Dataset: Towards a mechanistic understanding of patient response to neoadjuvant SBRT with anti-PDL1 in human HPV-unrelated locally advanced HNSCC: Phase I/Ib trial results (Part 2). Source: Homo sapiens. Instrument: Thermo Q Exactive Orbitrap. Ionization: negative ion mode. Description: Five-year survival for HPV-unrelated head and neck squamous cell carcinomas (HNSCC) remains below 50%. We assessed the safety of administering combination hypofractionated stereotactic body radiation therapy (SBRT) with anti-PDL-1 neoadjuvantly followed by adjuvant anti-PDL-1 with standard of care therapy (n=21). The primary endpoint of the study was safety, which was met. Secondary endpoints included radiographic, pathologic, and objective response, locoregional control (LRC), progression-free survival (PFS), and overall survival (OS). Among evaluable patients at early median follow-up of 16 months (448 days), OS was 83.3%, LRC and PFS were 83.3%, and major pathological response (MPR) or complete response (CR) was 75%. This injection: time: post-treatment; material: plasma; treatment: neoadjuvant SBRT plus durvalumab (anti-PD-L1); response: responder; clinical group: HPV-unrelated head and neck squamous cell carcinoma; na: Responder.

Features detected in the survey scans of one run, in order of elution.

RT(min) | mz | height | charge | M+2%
2.29 | 233.058 | 7.1e4 | - | -
2.29 | 222.042 | 6.8e4 | - | -
2.29 | 199.049 | 6.7e4 | - | -
2.29 | 214.048 | 6.4e4 | - | -
2.29 | 210.065 | 6.0e4 | - | -
2.29 | 194.021 | 5.5e4 | - | -
2.29 | 226.060 | 5.5e4 | - | -
2.29 | 181.039 | 5.5e4 | - | -
2.29 | 179.023 | 4.7e4 | - | -
2.29 | 209.046 | 4.7e4 | - | -
2.29 | 235.037 | 4.5e4 | - | -
2.29 | 129.032 | 1.9e5 | - | -
2.29 | 236.069 | 1.8e5 | - | -
2.29 | 221.057 | 1.8e5 | - | -
2.29 | 193.026 | 1.6e5 | - | -
2.29 | 238.084 | 1.2e5 | - | -
2.29 | 208.062 | 1.2e5 | - | -
2.29 | 197.046 | 1.1e5 | - | -
2.29 | 208.037 | 1.0e5 | - | -
2.29 | 248.069 | 9.8e4 | - | -
2.29 | 140.012 | 8.3e4 | - | -
2.29 | 227.032 | 7.4e4 | - | -
2.29 | 197.034 | 7.2e4 | - | -
2.29 | 133.022 | 6.5e4 | - | -
2.29 | 264.064 | 6.5e4 | - | -
2.29 | 208.050 | 6.1e4 | - | -
2.29 | 179.035 | 6.0e4 | - | -
2.29 | 212.021 | 5.0e4 | - | -
2.29 | 261.064 | 4.5e4 | - | -
2.30 | 168.043 | 1.0e5 | - | -
2.30 | 127.016 | 4.9e4 | - | -
2.30 | 136.033 | 4.3e4 | - | -
2.30 | 157.026 | 5.6e4 | - | -
2.31 | 173.057 | 1.1e5 | - | -
2.31 | 249.053 | 4.5e4 | - | -
2.31 | 247.048 | 3.9e4 | - | -
2.32 | 195.067 | 6.5e4 | - | -
2.32 | 365.264 | 5.2e4 | - | -
2.32 | 260.069 | 4.6e4 | - | -
2.32 | 196.045 | 4.4e4 | - | -
2.32 | 185.065 | 8.0e4 | - | -
2.33 | 117.044 | 4.8e4 | - | -
2.33 | 104.000 | 4.8e4 | - | -
2.33 | 94.028 | 3.4e4 | - | -
2.33 | 108.032 | 3.1e4 | - | -
2.33 | 158.059 | 1.1e5 | - | -
2.33 | 220.062 | 4.7e4 | - | -
2.33 | 137.993 | 3.9e4 | - | -
2.33 | 114.018 | 3.5e4 | - | -
2.33 | 112.003 | 3.4e4 | - | -
2.34 | 92.013 | 4.0e4 | - | -
2.34 | 195.054 | 3.9e4 | - | -
2.34 | 164.020 | 3.8e4 | - | -
2.36 | 224.093 | 5.6e4 | - | -
2.36 | 268.095 | 3.7e4 | - | -
2.36 | 188.033 | 3.4e4 | - | -
2.36 | 86.023 | 3.3e4 | - | -
2.36 | 105.044 | 1.5e5 | - | -
2.36 | 237.089 | 1.4e5 | - | -
2.36 | 134.071 | 1.3e5 | - | -
2.36 | 189.077 | 1.1e5 | - | -
2.36 | 204.088 | 6.1e4 | - | -
2.36 | 254.116 | 4.2e4 | - | -
2.36 | 176.093 | 3.8e4 | - | -
2.36 | 212.021 | 3.6e4 | - | -
2.36 | 206.068 | 3.4e4 | - | -
2.36 | 228.100 | 3.3e4 | - | -
2.36 | 249.064 | 3.3e4 | - | -
2.36 | 220.046 | 3.3e4 | - | -
2.36 | 136.033 | 3.1e4 | - | -
2.36 | 235.037 | 3.0e4 | - | -
2.36 | 214.092 | 2.9e4 | - | -
2.37 | 389.309 | 1.6e5 | - | -
2.37 | 453.271 | 1.6e5 | - | -
2.37 | 252.100 | 1.4e5 | - | -
2.37 | 265.095 | 3.0e4 | - | -
2.39 | 91.005 | 2.8e4 | - | -
2.39 | 214.109 | 3.6e4 | - | -
2.39 | 189.065 | 3.1e4 | - | -
2.39 | 92.013 | 2.5e4 | - | -
2.40 | 199.169 | 1.2e5 | - | -
2.40 | 454.273 | 3.6e4 | - | -
2.40 | 147.019 | 3.5e4 | - | -
2.40 | 215.104 | 3.5e4 | - | -
2.40 | 377.300 | 3.1e4 | - | -
2.40 | 247.073 | 2.9e4 | - | -
2.40 | 220.062 | 3.2e4 | - | -
2.40 | 201.065 | 3.1e4 | - | -
2.40 | 117.032 | 2.9e4 | - | -
2.40 | 104.000 | 2.7e4 | - | -
2.41 | 299.259 | 4.7e4 | - | -
2.41 | 279.111 | 3.9e4 | - | -
2.41 | 200.045 | 3.3e4 | - | -
2.42 | 199.081 | 3.3e4 | - | -
2.42 | 253.048 | 2.4e4 | - | -
2.42 | 197.070 | 3.0e4 | - | -
2.42 | 232.037 | 2.5e4 | - | -
2.43 | 225.185 | 1.3e5 | - | -
2.43 | 278.079 | 2.9e4 | - | -
2.43 | 145.022 | 2.7e4 | - | -
